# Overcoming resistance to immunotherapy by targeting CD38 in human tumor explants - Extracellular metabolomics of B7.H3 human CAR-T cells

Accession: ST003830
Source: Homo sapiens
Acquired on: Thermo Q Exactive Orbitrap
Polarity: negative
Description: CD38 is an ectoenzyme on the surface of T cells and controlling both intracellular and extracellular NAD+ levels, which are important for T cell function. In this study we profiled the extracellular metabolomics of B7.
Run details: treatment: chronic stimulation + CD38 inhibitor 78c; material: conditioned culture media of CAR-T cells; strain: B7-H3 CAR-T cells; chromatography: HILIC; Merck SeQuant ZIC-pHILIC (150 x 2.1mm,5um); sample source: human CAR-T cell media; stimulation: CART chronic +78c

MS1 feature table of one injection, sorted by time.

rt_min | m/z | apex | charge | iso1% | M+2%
11.98 | 128.968 | 1.4e6 | 1 | 13 | 16
11.98 | 365.930 | 4.2e5 | - | - | -
11.98 | 192.961 | 3.6e5 | - | - | -
12.00 | 138.987 | 6.7e5 | - | - | -
12.00 | 263.052 | 6.5e5 | 1 | 10 | -
12.00 | 211.971 | 5.8e5 | - | - | -
12.00 | 312.942 | 5.6e5 | - | - | -
12.00 | 186.965 | 5.1e5 | - | - | -
12.00 | 219.062 | 5.0e5 | - | - | -
12.00 | 221.938 | 3.2e5 | 1 | 27 | -
12.00 | 131.998 | 3.0e5 | - | - | -
12.02 | 200.965 | 2.3e6 | 1 | 5 | -
12.02 | 209.976 | 2.3e6 | - | - | -
12.02 | 148.954 | 1.8e6 | - | - | -
12.02 | 110.970 | 1.7e6 | - | - | -
12.02 | 290.947 | 1.7e6 | 1 | 12 | 13
12.02 | 132.995 | 1.1e6 | - | - | -
12.02 | 298.916 | 1.1e6 | - | - | -
12.02 | 200.952 | 4.7e5 | - | - | -
12.02 | 271.938 | 4.0e5 | 1 | 24 | -
12.02 | 204.979 | 3.5e5 | - | - | -
12.02 | 402.925 | 3.3e5 | 1 | 29 | -
12.02 | 212.969 | 3.0e5 | - | - | -
12.02 | 424.919 | 2.9e5 | - | - | -
12.04 | 289.948 | 1.3e6 | - | - | -
12.04 | 269.942 | 8.8e5 | - | - | -
12.04 | 202.941 | 4.8e5 | - | - | -
12.04 | 314.946 | 4.5e5 | - | - | -
12.04 | 402.995 | 2.9e5 | - | - | -
12.06 | 392.923 | 2.7e5 | - | - | -
12.08 | 208.937 | 6.3e5 | - | - | -
12.08 | 88.991 | 6.1e5 | - | - | -
12.08 | 98.956 | 5.0e5 | - | - | -
12.10 | 348.916 | 6.1e5 | - | - | -
12.12 | 217.035 | 6.4e5 | 1 | 11 | -
12.12 | 194.941 | 4.3e5 | - | - | -
12.14 | 118.942 | 2.8e6 | - | - | -
12.14 | 252.914 | 2.2e6 | - | - | -
12.14 | 336.858 | 1.5e6 | - | - | -
12.14 | 84.009 | 7.3e5 | - | - | -
12.14 | 75.009 | 5.7e5 | - | - | -
12.14 | 294.179 | 4.7e5 | - | - | -
12.14 | 272.918 | 4.1e5 | - | - | -
12.14 | 352.832 | 3.2e5 | - | - | -
12.14 | 330.892 | 2.7e5 | - | - | -
12.16 | 391.019 | 5.7e5 | - | - | -
12.16 | 204.998 | 3.2e5 | - | - | -
12.16 | 176.933 | 2.8e5 | - | - | -
12.18 | 232.883 | 7.9e5 | - | - | -
12.18 | 293.051 | 7.5e5 | 1 | 13 | -
12.18 | 136.940 | 5.2e5 | - | - | -
12.18 | 175.937 | 3.3e5 | - | - | -
12.20 | 176.917 | 1.3e6 | - | - | -
12.20 | 97.959 | 1.0e6 | - | - | -
12.20 | 268.997 | 8.5e5 | - | - | -
12.20 | 218.905 | 7.5e5 | - | - | -
12.20 | 236.883 | 6.3e5 | - | - | -
12.22 | 138.970 | 1.5e6 | - | - | -
12.22 | 195.927 | 1.0e6 | - | - | -
12.22 | 314.876 | 6.2e5 | - | - | -
12.22 | 191.007 | 3.3e5 | - | - | -
12.22 | 408.924 | 3.1e5 | - | - | -
12.24 | 314.864 | 1.7e6 | 1 | 19 | 26
12.24 | 288.987 | 1.6e6 | 1 | 8 | -
12.24 | 191.028 | 1.0e6 | - | - | -
12.24 | 191.026 | 7.4e5 | - | - | -
12.24 | 191.009 | 7.2e5 | - | - | -
12.24 | 292.894 | 5.4e5 | - | - | -
12.24 | 310.956 | 4.0e5 | 1 | 20 | 24
12.24 | 254.894 | 4.0e5 | - | - | -
12.24 | 134.916 | 3.4e5 | - | - | -
12.26 | 135.045 | 6.1e5 | 1 | 13 | -
12.26 | 105.019 | 5.6e5 | - | - | -
12.26 | 98.967 | 4.7e5 | - | - | -
12.26 | 391.032 | 4.5e5 | - | - | -
12.26 | 236.105 | 3.1e5 | - | - | -
12.28 | 212.989 | 1.1e6 | 1 | 12 | 16
12.28 | 363.037 | 8.4e5 | 1 | 15 | -
12.28 | 217.016 | 5.9e5 | - | - | -
12.28 | 434.813 | 5.6e5 | - | - | -
12.28 | 296.973 | 4.2e5 | - | - | -
12.28 | 206.945 | 2.6e5 | - | - | -
12.30 | 293.997 | 1.6e6 | - | - | -
12.30 | 230.999 | 1.0e6 | 1 | 16 | 15
12.30 | 272.077 | 4.5e5 | - | - | -
12.30 | 126.988 | 3.8e5 | - | - | -
12.31 | 76.970 | 1.2e6 | - | - | -
12.31 | 456.808 | 4.5e5 | - | - | -
12.31 | 381.048 | 3.2e5 | - | - | -
12.33 | 402.011 | 4.0e5 | - | - | -
12.35 | 293.175 | 2.5e6 | - | - | -
12.35 | 372.970 | 2.4e6 | 1 | 12 | 6
12.35 | 113.024 | 2.1e6 | - | - | -
12.35 | 371.974 | 6.4e5 | - | - | -
12.35 | 218.944 | 4.2e5 | - | - | -
12.35 | 127.003 | 3.8e5 | - | - | -
12.37 | 177.004 | 2.7e5 | - | - | -
12.39 | 205.035 | 4.3e5 | - | - | -
12.41 | 175.024 | 6.2e5 | - | - | -
12.41 | 137.024 | 4.6e5 | 1 | 10 | -
12.41 | 387.057 | 2.7e5 | 1 | 21 | -
12.45 | 163.025 | 4.2e5 | - | - | -
12.49 | 259.045 | 5.0e5 | 1 | 12 | -
12.49 | 365.036 | 3.6e5 | - | - | -
12.51 | 321.046 | 1.5e6 | 1 | 14 | 3
12.51 | 277.056 | 3.8e5 | 1 | 13 | -
12.53 | 132.086 | 1.4e6 | 1 | 8 | -
12.53 | 237.124 | 1.4e6 | 1 | 13 | -
12.53 | 261.025 | 6.9e5 | 1 | 12 | -
12.53 | 105.019 | 4.2e5 | - | - | -
12.53 | 335.062 | 3.4e5 | - | - | -
12.55 | 285.154 | 5.8e5 | 1 | 11 | -
12.57 | 305.047 | 5.6e5 | - | - | -
12.59 | 130.087 | 1.3e6 | - | - | -
12.61 | 317.062 | 8.3e5 | 1 | 14 | -
12.65 | 111.009 | 1.1e6 | - | - | -
12.71 | 372.971 | 3.6e5 | 1 | 19 | -
12.73 | 311.001 | 3.1e5 | - | - | -
12.75 | 174.947 | 3.1e5 | - | - | -
12.76 | 208.934 | 1.7e6 | - | - | -
12.76 | 336.898 | 4.0e5 | - | - | -
12.78 | 319.031 | 1.2e6 | 1 | 14 | -
12.78 | 333.046 | 6.4e5 | 1 | 15 | -
12.78 | 286.912 | 5.9e5 | - | - | -
12.80 | 210.931 | 6.8e5 | - | - | -
12.82 | 159.114 | 8.2e5 | 1 | 7 | -
12.90 | 359.026 | 3.1e5 | 1 | 18 | -
12.94 | 147.030 | 1.3e6 | 1 | 7 | -
12.96 | 113.024 | 1.5e6 | - | - | -
13.00 | 261.025 | 8.3e5 | 1 | 10 | -
13.06 | 129.019 | 1.5e6 | - | - | -
13.06 | 105.019 | 3.4e5 | - | - | -
13.08 | 94.993 | 2.8e5 | - | - | -
13.18 | 130.087 | 1.1e6 | - | - | -
13.18 | 381.031 | 6.2e5 | - | - | -
13.20 | 298.913 | 2.7e5 | - | - | -
13.20 | 162.960 | 2.7e5 | - | - | -
13.24 | 135.045 | 4.8e5 | - | - | -
13.26 | 100.985 | 7.9e5 | - | - | -
13.26 | 143.035 | 7.2e5 | - | - | -
13.26 | 276.931 | 3.5e5 | - | - | -
13.28 | 240.054 | 3.6e5 | - | - | -
13.30 | 194.906 | 6.4e5 | - | - | -
13.30 | 323.146 | 5.0e5 | 1 | 14 | -
13.32 | 105.019 | 3.1e5 | - | - | -
13.36 | 485.198 | 3.7e5 | 1 | 25 | -
13.38 | 124.040 | 1.1e6 | - | - | -
13.38 | 231.014 | 3.9e5 | - | - | -
13.38 | 321.046 | 2.9e5 | - | - | -
13.41 | 130.087 | 1.2e6 | - | - | -
13.43 | 131.082 | 1.9e6 | - | - | -
13.43 | 76.970 | 1.3e6 | - | - | -
13.43 | 175.025 | 4.5e5 | - | - | -
13.43 | 145.091 | 3.0e5 | - | - | -
13.47 | 161.009 | 3.1e5 | - | - | -
13.47 | 204.999 | 2.6e5 | - | - | -
13.51 | 131.082 | 2.0e6 | - | - | -
13.51 | 265.057 | 3.5e5 | - | - | -
13.55 | 153.112 | 2.8e6 | - | - | -
13.55 | 313.185 | 1.6e6 | 1 | 14 | -
13.55 | 146.095 | 5.9e5 | 1 | 9 | -
13.55 | 124.988 | 4.7e5 | - | - | -
13.57 | 347.025 | 1.8e6 | 1 | 15 | 6
13.57 | 130.087 | 1.3e6 | - | - | -
13.57 | 113.024 | 1.3e6 | - | - | -
13.57 | 95.980 | 1.1e6 | - | - | -
13.57 | 142.998 | 1.0e6 | 1 | 7 | -
13.57 | 96.977 | 7.3e5 | - | - | -
13.57 | 185.090 | 6.9e5 | 1 | 9 | -
13.57 | 145.093 | 5.4e5 | - | - | -
13.57 | 203.088 | 3.8e5 | - | - | -
13.57 | 320.063 | 3.4e5 | - | - | -
13.57 | 239.140 | 2.8e5 | - | - | -
13.57 | 140.983 | 2.6e5 | - | - | -
13.61 | 105.019 | 3.5e5 | - | - | -
13.61 | 94.993 | 2.7e5 | - | - | -
13.67 | 217.035 | 3.1e5 | - | - | -
13.74 | 127.003 | 1.6e6 | 1 | 6 | -
13.76 | 96.970 | 1.6e6 | - | - | -
13.76 | 113.024 | 1.1e6 | - | - | -
13.76 | 115.003 | 5.3e5 | - | - | -
13.76 | 341.192 | 4.9e5 | - | - | -
13.78 | 235.078 | 4.9e5 | - | - | -
13.82 | 391.180 | 5.3e5 | - | - | -
13.84 | 116.928 | 3.4e5 | - | - | -
13.84 | 293.063 | 2.6e5 | - | - | -
13.86 | 113.024 | 1.1e6 | - | - | -
13.88 | 565.293 | 5.9e5 | - | - | -
13.92 | 76.970 | 1.4e6 | - | - | -
13.94 | 173.042 | 3.1e5 | - | - | -
13.96 | 173.095 | 1.8e6 | - | - | -
13.96 | 543.311 | 7.5e5 | - | - | -
13.96 | 173.093 | 7.2e5 | - | - | -
13.96 | 385.172 | 5.2e5 | - | - | -
13.96 | 619.306 | 3.3e5 | - | - | -
13.97 | 130.087 | 1.5e6 | - | - | -
13.97 | 113.024 | 1.4e6 | - | - | -
13.97 | 271.081 | 3.6e5 | - | - | -
13.99 | 126.056 | 1.1e6 | 1 | 10 | -
13.99 | 105.019 | 3.0e5 | - | - | -
14.01 | 124.040 | 1.2e6 | - | - | -
14.01 | 717.424 | 8.3e5 | 1 | 39 | -
14.01 | 96.977 | 7.8e5 | - | - | -
14.01 | 383.193 | 5.0e5 | - | - | -
14.01 | 557.305 | 4.7e5 | - | - | -
14.01 | 75.009 | 4.7e5 | - | - | -
14.01 | 891.536 | 4.0e5 | - | - | -
14.01 | 209.081 | 3.9e5 | - | - | -
14.01 | 112.088 | 3.3e5 | - | - | -
14.03 | 178.059 | 1.5e6 | - | - | -
14.03 | 370.202 | 7.4e5 | 1 | 13 | -
14.03 | 369.185 | 3.0e5 | - | - | -
14.03 | 117.036 | 2.6e5 | - | - | -
14.03 | 445.193 | 2.6e5 | - | - | -
14.05 | 869.554 | 1.1e6 | 1 | 40 | 10
14.05 | 169.098 | 4.7e5 | - | - | -
14.05 | 211.060 | 4.3e5 | - | - | -
14.05 | 531.335 | 4.0e5 | - | - | -
14.05 | 357.224 | 3.1e5 | - | - | -
14.07 | 173.096 | 2.6e6 | - | - | -
14.07 | 138.093 | 5.3e5 | - | - | -
14.07 | 173.164 | 4.6e5 | - | - | -
14.09 | 132.079 | 5.2e5 | - | - | -
14.09 | 163.113 | 4.3e5 | - | - | -
14.09 | 251.094 | 4.1e5 | - | - | -
14.09 | 74.025 | 3.1e5 | - | - | -
14.09 | 143.108 | 3.0e5 | - | - | -
14.11 | 213.084 | 5.3e5 | - | - | -
14.11 | 196.089 | 3.1e5 | - | - | -
14.19 | 154.062 | 7.6e5 | - | - | -
14.21 | 94.993 | 3.2e5 | - | - | -
14.21 | 105.019 | 2.9e5 | - | - | -
14.24 | 164.056 | 4.0e5 | - | - | -
14.28 | 391.180 | 5.3e5 | - | - | -
14.30 | 174.954 | 7.1e5 | - | - | -
14.32 | 155.947 | 3.0e5 | - | - | -
14.34 | 173.957 | 1.0e6 | 1 | 14 | -
14.34 | 235.078 | 6.1e5 | - | - | -
14.36 | 232.924 | 1.9e6 | - | - | -
14.36 | 95.980 | 1.1e6 | - | - | -
14.38 | 198.954 | 9.5e5 | - | - | -
14.38 | 235.953 | 2.7e5 | - | - | -
14.38 | 197.958 | 2.6e5 | - | - | -
14.40 | 113.024 | 1.0e6 | - | - | -
14.40 | 233.924 | 2.9e5 | - | - | -
14.42 | 100.985 | 8.3e5 | - | - | -
14.42 | 175.025 | 3.4e5 | - | - | -
14.44 | 313.931 | 3.2e5 | - | - | -
14.46 | 232.976 | 3.6e5 | - | - | -
14.48 | 187.120 | 1.1e6 | - | - | -
14.48 | 210.931 | 4.5e5 | - | - | -
14.54 | 347.026 | 1.2e6 | 1 | 15 | 4
14.54 | 96.977 | 6.6e5 | - | - | -
14.54 | 286.912 | 4.3e5 | - | - | -
14.54 | 272.992 | 3.4e5 | - | - | -
14.59 | 96.970 | 1.2e6 | - | - | -
14.59 | 208.934 | 9.8e5 | - | - | -
14.59 | 333.046 | 2.8e5 | 1 | 15 | -
14.73 | 96.977 | 5.8e5 | - | - | -
14.75 | 116.928 | 2.0e6 | - | - | -
14.75 | 435.045 | 8.8e5 | 1 | 14 | -
14.77 | 195.906 | 2.8e6 | 1 | 7 | 3
14.77 | 273.883 | 1.3e6 | - | - | -
14.77 | 350.860 | 1.2e6 | - | - | -
14.77 | 192.911 | 9.0e5 | - | - | -
14.77 | 274.880 | 5.2e5 | - | - | -
14.77 | 270.888 | 3.3e5 | - | - | -
14.81 | 196.903 | 7.2e5 | - | - | -
14.83 | 113.024 | 8.9e5 | - | - | -
14.83 | 94.993 | 3.7e5 | - | - | -
14.83 | 351.860 | 3.0e5 | - | - | -
14.85 | 96.970 | 1.1e6 | - | - | -
14.91 | 149.009 | 4.2e5 | - | - | -
14.97 | 114.933 | 7.2e5 | - | - | -
15.00 | 96.970 | 1.2e6 | - | - | -
15.02 | 114.933 | 1.0e6 | - | - | -
15.08 | 130.051 | 5.8e5 | - | - | -
15.22 | 130.087 | 1.0e6 | - | - | -
15.22 | 310.902 | 5.3e5 | - | - | -
15.22 | 276.931 | 4.4e5 | - | - | -
15.28 | 396.865 | 2.8e5 | - | - | -
15.30 | 490.077 | 3.6e5 | 1 | 25 | -
15.32 | 244.535 | 7.4e5 | 2 | 18 | -
15.34 | 184.000 | 5.4e5 | - | - | -
15.40 | 406.902 | 1.0e6 | - | - | -
15.42 | 258.921 | 7.6e5 | - | - | -
15.42 | 336.898 | 7.1e5 | 1 | 24 | -
15.42 | 242.961 | 3.4e5 | - | - | -
15.44 | 96.970 | 1.1e6 | - | - | -
15.44 | 414.876 | 2.7e5 | - | - | -
15.46 | 238.891 | 1.5e6 | - | - | -
15.48 | 260.873 | 2.6e5 | - | - | -
15.56 | 474.842 | 2.9e5 | - | - | -
15.56 | 370.869 | 2.7e5 | - | - | -
15.61 | 94.993 | 4.4e5 | - | - | -
15.69 | 298.913 | 3.5e5 | - | - | -
15.71 | 94.993 | 4.4e5 | - | - | -
15.75 | 96.970 | 1.1e6 | - | - | -
15.75 | 130.087 | 9.2e5 | - | - | -
15.89 | 100.985 | 8.5e5 | - | - | -
15.91 | 130.087 | 9.0e5 | - | - | -
15.91 | 484.879 | 5.1e5 | 1 | 30 | -
16.09 | 170.997 | 4.4e5 | - | - | -
16.11 | 135.945 | 4.6e5 | - | - | -
16.15 | 467.141 | 3.1e5 | - | - | -
16.17 | 411.090 | 3.1e5 | - | - | -
16.23 | 292.891 | 5.3e5 | - | - | -
16.38 | 100.985 | 9.9e5 | - | - | -
16.38 | 130.087 | 9.4e5 | - | - | -
16.38 | 95.980 | 8.9e5 | - | - | -
16.40 | 96.970 | 1.0e6 | - | - | -
16.42 | 94.993 | 5.2e5 | - | - | -
16.44 | 250.947 | 3.7e5 | - | - | -
16.46 | 328.925 | 4.6e5 | - | - | -
16.48 | 270.007 | 5.9e5 | - | - | -
16.54 | 130.087 | 8.2e5 | - | - | -
16.56 | 113.024 | 6.1e5 | - | - | -
16.64 | 113.024 | 5.3e5 | - | - | -
16.68 | 100.985 | 1.0e6 | - | - | -
16.76 | 96.970 | 9.3e5 | - | - | -
16.78 | 320.895 | 2.7e5 | - | - | -
16.88 | 101.024 | 1.8e6 | - | - | -
16.88 | 94.993 | 5.9e5 | - | - | -
16.88 | 154.960 | 2.6e5 | - | - | -
16.90 | 124.040 | 7.6e5 | - | - | -
16.90 | 113.024 | 5.6e5 | - | - | -
16.98 | 95.980 | 8.7e5 | - | - | -
16.98 | 96.977 | 6.2e5 | - | - | -
17.00 | 172.970 | 4.2e5 | - | - | -
17.12 | 96.970 | 9.5e5 | - | - | -
17.12 | 130.087 | 8.6e5 | - | - | -
17.14 | 313.931 | 3.3e5 | - | - | -
17.19 | 94.993 | 6.0e5 | - | - | -
17.29 | 96.970 | 8.4e5 | - | - | -
17.35 | 80.012 | 1.7e6 | - | - | -
17.37 | 128.035 | 2.1e6 | - | - | -
17.37 | 94.993 | 5.8e5 | - | - | -
17.41 | 130.087 | 1.1e6 | - | - | -
17.43 | 244.905 | 4.7e5 | - | - | -
17.43 | 246.929 | 2.9e5 | - | - | -
17.43 | 350.870 | 2.8e5 | - | - | -
17.43 | 310.877 | 2.8e5 | - | - | -
17.45 | 266.928 | 4.2e5 | - | - | -
17.45 | 178.934 | 3.2e5 | - | - | -
17.45 | 200.957 | 3.2e5 | - | - | -
17.49 | 113.024 | 5.5e5 | - | - | -
17.51 | 162.950 | 6.1e5 | - | - | -
17.53 | 294.919 | 1.1e6 | - | - | -
17.53 | 123.971 | 7.4e5 | - | - | -
17.53 | 188.929 | 5.4e5 | - | - | -
17.55 | 162.954 | 1.3e6 | - | - | -
17.55 | 188.956 | 1.1e6 | - | - | -
17.55 | 180.926 | 9.2e5 | - | - | -
17.56 | 356.904 | 9.9e5 | - | - | -
17.56 | 82.974 | 7.5e5 | - | - | -
17.56 | 91.022 | 6.8e5 | - | - | -
17.56 | 220.918 | 5.5e5 | - | - | -
17.56 | 142.982 | 2.7e5 | - | - | -
17.58 | 303.908 | 1.6e6 | - | - | -
17.58 | 286.890 | 9.9e5 | - | - | -
17.58 | 101.989 | 7.1e5 | - | - | -
17.58 | 207.953 | 6.0e5 | - | - | -
17.58 | 586.817 | 5.7e5 | - | - | -
17.58 | 294.889 | 4.8e5 | - | - | -
17.60 | 162.952 | 2.2e6 | - | - | -
17.60 | 454.351 | 1.7e6 | - | - | -
17.60 | 548.828 | 1.4e6 | - | - | -
17.60 | 909.369 | 1.2e6 | - | - | -
17.60 | 254.928 | 6.8e5 | - | - | -
17.60 | 614.302 | 4.7e5 | - | - | -
17.60 | 540.819 | 4.2e5 | - | - | -
17.60 | 162.937 | 3.0e5 | - | - | -
17.62 | 310.934 | 1.2e6 | - | - | -
17.62 | 228.947 | 1.1e6 | - | - | -
17.62 | 684.109 | 1.0e6 | - | - | -
17.62 | 315.902 | 9.3e5 | - | - | -
17.62 | 880.716 | 8.3e5 | - | - | -
17.62 | 714.756 | 7.3e5 | - | - | -
17.64 | 228.941 | 1.8e6 | - | - | -
17.64 | 334.875 | 1.6e6 | - | - | -
17.64 | 402.883 | 1.2e6 | - | - | -
17.64 | 246.897 | 1.1e6 | - | - | -
17.64 | 76.200 | 1.0e6 | - | - | -
17.64 | 352.862 | 8.8e5 | - | - | -
17.64 | 70.312 | 7.6e5 | - | - | -
17.64 | 417.861 | 7.6e5 | - | - | -
17.64 | 76.198 | 7.5e5 | - | - | -
17.64 | 482.871 | 5.8e5 | - | - | -
17.64 | 888.713 | 4.9e5 | - | - | -
17.64 | 185.976 | 4.4e5 | - | - | -
17.66 | 825.062 | 2.2e6 | 3 | 77 | -
17.66 | 817.400 | 1.9e6 | - | - | -
17.66 | 189.942 | 1.9e6 | - | - | -
17.66 | 878.712 | 1.7e6 | - | - | -
17.66 | 335.397 | 1.6e6 | - | - | -
17.66 | 692.784 | 1.5e6 | - | - | -
17.66 | 334.917 | 1.5e6 | - | - | -
17.66 | 931.025 | 1.1e6 | 3 | 98 | -
17.66 | 315.401 | 1.0e6 | - | - | -
17.66 | 705.772 | 9.9e5 | - | - | -
